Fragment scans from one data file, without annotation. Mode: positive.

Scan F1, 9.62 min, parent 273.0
114.9 5
158.9 100
199.0 2
228.9 25

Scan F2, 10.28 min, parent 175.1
59.9 53
70.0 6
111.9 6
114.0 4
115.0 2
116.0 57
130.0 43
132.9 2
157.0 82
158.1 100

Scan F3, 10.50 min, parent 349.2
175.0 100
331.2 4

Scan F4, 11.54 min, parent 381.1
209.9 3
247.9 100

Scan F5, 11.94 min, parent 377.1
215.0 7
341.1 100

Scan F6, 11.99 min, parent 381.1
201.0 100
219.1 52

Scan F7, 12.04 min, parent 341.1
101.0 7
113.0 15
118.9 17
124.9 3
131.0 6
142.9 16
148.9 4
160.4 2
161.0 17
179.0 100

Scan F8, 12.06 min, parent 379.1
217.0 8
341.2 100
343.2 10

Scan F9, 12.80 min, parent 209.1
85.0 10
86.9 14
98.9 5
111.0 11
114.9 4
128.9 100
141.0 9
159.0 43
191.1 5

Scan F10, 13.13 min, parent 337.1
131.1 2
149.0 70
277.1 100
319.0 4

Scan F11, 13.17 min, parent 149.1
58.9 7
75.0 19
87.0 2
89.0 29
102.9 26
131.0 100

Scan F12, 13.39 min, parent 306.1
127.9 9
143.0 8
159.9 12
177.1 10
179.1 10
210.2 5
242.1 2
254.1 95
272.2 100
288.1 69

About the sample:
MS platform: LTQ-FT
